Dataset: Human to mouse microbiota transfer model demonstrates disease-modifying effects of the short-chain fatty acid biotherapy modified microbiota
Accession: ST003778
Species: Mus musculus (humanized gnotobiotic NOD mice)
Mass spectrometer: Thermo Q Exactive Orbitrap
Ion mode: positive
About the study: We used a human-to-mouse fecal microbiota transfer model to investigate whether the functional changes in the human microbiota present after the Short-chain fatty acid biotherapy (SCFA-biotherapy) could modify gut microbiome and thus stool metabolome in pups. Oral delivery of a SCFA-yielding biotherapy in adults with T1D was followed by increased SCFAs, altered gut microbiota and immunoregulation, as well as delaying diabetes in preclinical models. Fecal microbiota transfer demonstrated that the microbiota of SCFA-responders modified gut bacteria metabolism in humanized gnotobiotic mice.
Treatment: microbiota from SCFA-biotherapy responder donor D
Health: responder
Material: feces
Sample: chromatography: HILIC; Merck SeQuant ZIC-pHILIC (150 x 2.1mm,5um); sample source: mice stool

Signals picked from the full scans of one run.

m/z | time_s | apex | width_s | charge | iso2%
335.1569 | 1066 | 1.2e6 | 20 | - | -
276.1195 | 1067 | 3.0e6 | 29 | - | -
374.1199 | 1067 | 1.3e6 | 17 | 1 | -
388.1840 | 1067 | 1.3e6 | 15 | 1 | -
424.1922 | 1068 | 3.3e6 | 19 | 1 | -
269.6441 | 1068 | 2.9e6 | 21 | - | -
260.1372 | 1068 | 2.4e6 | 18 | - | -
293.1864 | 1068 | 1.2e6 | 46 | - | -
262.1402 | 1071 | 2.2e6 | 16 | - | -
248.0769 | 1072 | 5.3e6 | 14 | 1 | -
138.1029 | 1072 | 4.1e6 | 30 | - | -
325.1608 | 1072 | 1.9e6 | 45 | - | -
383.2302 | 1072 | 1.4e6 | 17 | - | -
379.1830 | 1072 | 1.2e6 | 21 | - | -
260.0535 | 1072 | 1.1e6 | 14 | - | -
456.2207 | 1073 | 3.8e6 | 21 | 1 | -
307.1616 | 1073 | 2.4e6 | 13 | - | -
233.1249 | 1073 | 1.9e6 | 15 | - | -
416.2027 | 1074 | 2.6e6 | 16 | 1 | -
237.1602 | 1074 | 1.3e6 | 31 | - | -
148.1096 | 1077 | 2.0e6 | 7 | - | -
291.0828 | 1078 | 2.2e6 | 17 | - | -
249.1449 | 1078 | 1.8e6 | 15 | - | -
265.1913 | 1078 | 1.5e6 | 32 | - | -
295.2022 | 1079 | 1.1e6 | 23 | - | -
351.1765 | 1080 | 4.9e6 | 23 | 1 | -
276.0718 | 1080 | 1.5e6 | 16 | - | -
148.1136 | 1081 | 3.4e6 | 11 | - | -
148.1496 | 1081 | 3.1e6 | 28 | - | -
148.1569 | 1082 | 4.0e6 | 7 | - | -
148.1823 | 1082 | 1.8e6 | 20 | - | -
177.1029 | 1082 | 1.1e6 | 14 | - | -
290.1464 | 1083 | 2.8e6 | 18 | - | -
470.3709 | 1083 | 2.5e6 | 248 | 1 | -
454.3476 | 1084 | 4.8e6 | 262 | - | -
149.1310 | 1084 | 3.4e6 | 23 | - | -
147.1130 | 1084 | 2.0e6 | 24 | - | -
294.1816 | 1085 | 4.1e6 | 26 | 1 | -
254.1503 | 1085 | 2.5e6 | 24 | - | -
148.0877 | 1086 | 1.8e6 | 17 | - | -
295.1505 | 1086 | 1.8e6 | 35 | - | -
228.1799 | 1086 | 1.2e6 | 124 | - | -
116.0820 | 1087 | 5.4e6 | 49 | - | -
324.6793 | 1087 | 2.5e6 | 17 | - | -
307.8440 | 1087 | 1.5e6 | 4 | 3 | -
348.1923 | 1087 | 1.4e6 | 28 | - | -
346.1764 | 1089 | 2.9e6 | 28 | - | -
376.1834 | 1089 | 1.5e6 | 26 | - | -
383.1229 | 1089 | 1.2e6 | 18 | - | -
148.1533 | 1090 | 5.6e6 | 12 | - | -
148.1104 | 1090 | 4.4e6 | 8 | - | -
220.1549 | 1090 | 4.1e6 | 32 | - | -
361.1399 | 1090 | 2.5e6 | 17 | - | -
323.1970 | 1090 | 2.2e6 | 29 | - | -
276.1960 | 1093 | 1.7e6 | 121 | - | -
325.1792 | 1093 | 1.1e6 | 40 | - | -
392.1659 | 1096 | 1.3e6 | 17 | - | -
148.1142 | 1097 | 2.6e6 | 8 | - | -
316.1626 | 1098 | 1.1e6 | 16 | - | -
290.1720 | 1099 | 2.6e6 | 31 | - | -
295.6739 | 1101 | 3.4e6 | 43 | - | -
362.1669 | 1101 | 2.5e6 | 16 | 1 | -
475.3259 | 1101 | 1.2e6 | 62 | - | -
425.2140 | 1102 | 2.3e6 | 18 | - | -
238.1555 | 1105 | 4.5e6 | 67 | - | -
280.1766 | 1105 | 1.6e6 | 26 | - | -
267.1570 | 1106 | 1.7e6 | 20 | - | -
231.1708 | 1106 | 1.2e6 | 22 | - | -
188.1161 | 1108 | 2.6e6 | 14 | 2 | -
264.0720 | 1110 | 1.4e6 | 18 | - | -
296.1754 | 1110 | 1.2e6 | 44 | 2 | -
92.0707 | 1112 | 4.5e6 | 9 | - | -
202.1556 | 1113 | 2.6e6 | 21 | - | -
330.1819 | 1113 | 1.3e6 | 40 | 1 | -
433.2041 | 1113 | 1.2e6 | 21 | - | -
248.1694 | 1115 | 2.4e6 | 21 | 1 | -
302.1463 | 1116 | 1.3e6 | 14 | - | -
392.1308 | 1125 | 1.6e6 | 25 | 1 | -
316.1369 | 1127 | 1.3e6 | 14 | - | -
199.1196 | 1127 | 1.2e6 | 22 | - | -
375.2126 | 1128 | 3.8e6 | 51 | - | -
241.1553 | 1128 | 2.9e6 | 45 | - | -
106.0865 | 1128 | 1.9e6 | 32 | - | -
378.1148 | 1128 | 1.5e6 | 14 | 1 | -
143.1182 | 1132 | 2.1e6 | 30 | - | -
118.0865 | 1132 | 1.6e6 | 132 | - | -
355.2231 | 1133 | 4.8e6 | 33 | 1 | 6
126.0916 | 1133 | 1.3e6 | 31 | - | -
320.1822 | 1134 | 2.2e6 | 13 | 1 | -
277.1770 | 1135 | 1.4e6 | 29 | - | -
293.1713 | 1139 | 4.2e6 | 51 | 1 | -
118.1229 | 1140 | 2.3e6 | 24 | - | -
234.0777 | 1146 | 2.8e6 | 116 | - | -
279.1559 | 1146 | 2.7e6 | 29 | - | -
281.1865 | 1146 | 1.5e6 | 39 | 1 | -
193.1342 | 1146 | 1.4e6 | 42 | - | -
251.1502 | 1147 | 4.6e6 | 45 | 2 | -
318.1817 | 1147 | 1.3e6 | 30 | - | -
251.1760 | 1148 | 2.4e6 | 39 | - | -
231.1820 | 1154 | 1.8e6 | 23 | 1 | -
157.1340 | 1157 | 1.8e6 | 29 | - | -
206.6543 | 1158 | 2.2e6 | 24 | - | -
334.1770 | 1158 | 1.3e6 | 44 | - | -
234.1340 | 1159 | 1.1e6 | 51 | - | -
228.1707 | 1161 | 4.6e6 | 35 | - | -
296.1346 | 1161 | 1.5e6 | 56 | - | -
205.1553 | 1163 | 1.8e6 | 25 | - | -
161.1289 | 1168 | 3.5e6 | 31 | - | -
346.1765 | 1168 | 2.6e6 | 41 | - | -
270.6430 | 1168 | 1.5e6 | 13 | 2 | -
296.1973 | 1170 | 2.2e6 | 44 | - | -
233.1613 | 1173 | 4.9e6 | 22 | - | -
209.1290 | 1173 | 3.9e6 | 32 | - | -
316.1744 | 1177 | 2.1e6 | 34 | 1 | -
373.2338 | 1180 | 5.0e6 | 454 | - | -
345.1814 | 1180 | 1.8e6 | 24 | - | -
217.1552 | 1180 | 1.2e6 | 16 | - | -
175.1446 | 1180 | 1.1e6 | 29 | - | -
254.1869 | 1180 | 1.1e6 | 42 | - | -
409.1971 | 1181 | 1.9e6 | 32 | - | -
398.2037 | 1181 | 1.7e6 | 55 | - | -
359.1945 | 1181 | 1.4e6 | 24 | - | -
351.2507 | 1182 | 1.3e6 | 56 | - | -
424.2078 | 1182 | 1.1e6 | 26 | - | -
237.1241 | 1184 | 1.1e6 | 30 | - | -
148.0972 | 1185 | 3.6e6 | 97 | - | -
280.1397 | 1187 | 2.3e6 | 38 | - | -
234.1090 | 1188 | 2.3e6 | 21 | - | -
274.1400 | 1189 | 4.0e6 | 27 | 1 | -
196.1169 | 1189 | 1.8e6 | 28 | - | -
267.1708 | 1190 | 2.4e6 | 49 | - | -
131.1182 | 1191 | 3.8e6 | 20 | - | -
260.1973 | 1194 | 2.7e6 | 15 | 1 | -
423.2281 | 1194 | 1.1e6 | 32 | - | -
151.6259 | 1195 | 5.4e6 | 18 | - | -
136.0971 | 1195 | 5.1e6 | 36 | - | -
222.6564 | 1195 | 2.1e6 | 53 | - | -
255.1459 | 1195 | 2.0e6 | 18 | - | -
276.7283 | 1195 | 1.2e6 | 45 | - | -
407.2296 | 1197 | 1.8e6 | 30 | 1 | -
428.2150 | 1197 | 1.6e6 | 23 | 1 | -
350.1711 | 1197 | 1.4e6 | 22 | - | -
327.1679 | 1198 | 1.4e6 | 17 | 1 | -
290.1507 | 1199 | 1.3e6 | 27 | - | -
347.1227 | 1199 | 1.2e6 | 39 | - | -
401.2401 | 1199 | 1.2e6 | 21 | - | -
147.1131 | 1201 | 2.5e6 | 28 | - | -
167.1184 | 1201 | 2.0e6 | 62 | - | -
326.2078 | 1201 | 1.8e6 | 34 | - | -
271.1658 | 1201 | 1.8e6 | 42 | - | -
267.1345 | 1201 | 1.2e6 | 24 | - | -
231.1707 | 1202 | 1.4e6 | 22 | - | -
377.1972 | 1202 | 1.3e6 | 24 | - | -
206.1393 | 1203 | 3.4e6 | 23 | 1 | -
207.1134 | 1203 | 1.4e6 | 26 | 1 | -
270.1815 | 1204 | 2.6e6 | 17 | - | -
374.2371 | 1204 | 1.3e6 | 131 | - | -
302.6568 | 1204 | 1.2e6 | 11 | - | -
188.1763 | 1205 | 2.0e6 | 309 | - | -
425.2140 | 1205 | 1.5e6 | 69 | - | -
284.1976 | 1206 | 2.0e6 | 28 | - | -
308.1977 | 1206 | 1.1e6 | 63 | - | -
253.1748 | 1208 | 1.8e6 | 19 | - | -
405.2506 | 1209 | 1.6e6 | 21 | - | -
274.2131 | 1209 | 4.7e6 | 18 | 1 | -
138.1119 | 1209 | 1.8e6 | 15 | - | -
435.2610 | 1210 | 1.6e6 | 25 | 1 | -
382.2469 | 1210 | 1.6e6 | 14 | - | -
338.2078 | 1210 | 1.4e6 | 61 | - | -
387.1884 | 1210 | 1.4e6 | 21 | - | -
449.2402 | 1212 | 5.3e6 | 21 | 1 | -
197.1292 | 1212 | 4.1e6 | 37 | - | -
537.2455 | 1212 | 2.7e6 | 16 | 1 | -
348.1923 | 1212 | 2.2e6 | 30 | - | -
381.2498 | 1212 | 2.0e6 | 18 | - | -
370.2331 | 1212 | 1.6e6 | 22 | - | -
353.1554 | 1213 | 3.4e6 | 43 | - | -
393.2157 | 1213 | 2.6e6 | 18 | 1 | -
393.1695 | 1213 | 2.4e6 | 22 | - | -
179.1184 | 1213 | 1.5e6 | 64 | - | -
374.2042 | 1213 | 1.4e6 | 17 | - | -
303.1671 | 1213 | 1.1e6 | 14 | - | -
137.1076 | 1216 | 1.7e6 | 36 | - | -
373.1749 | 1216 | 1.3e6 | 31 | 1 | -
495.2825 | 1216 | 1.1e6 | 13 | - | -
309.1957 | 1216 | 1.1e6 | 34 | - | -
291.1556 | 1217 | 3.2e6 | 41 | - | -
264.1713 | 1217 | 1.8e6 | 35 | - | -
254.6480 | 1217 | 1.4e6 | 20 | - | -
225.1238 | 1217 | 1.1e6 | 42 | - | -
293.1713 | 1218 | 2.5e6 | 19 | - | -
343.2060 | 1218 | 1.3e6 | 29 | - | -
440.2033 | 1218 | 1.1e6 | 15 | 1 | -
285.1602 | 1219 | 2.2e6 | 33 | - | -
248.6354 | 1220 | 1.1e6 | 26 | - | -
336.1921 | 1221 | 2.1e6 | 27 | 1 | -
155.1183 | 1221 | 1.4e6 | 20 | - | -
224.1763 | 1221 | 1.4e6 | 15 | - | -
346.2090 | 1221 | 1.1e6 | 21 | - | -
228.1343 | 1222 | 3.9e6 | 20 | 1 | -
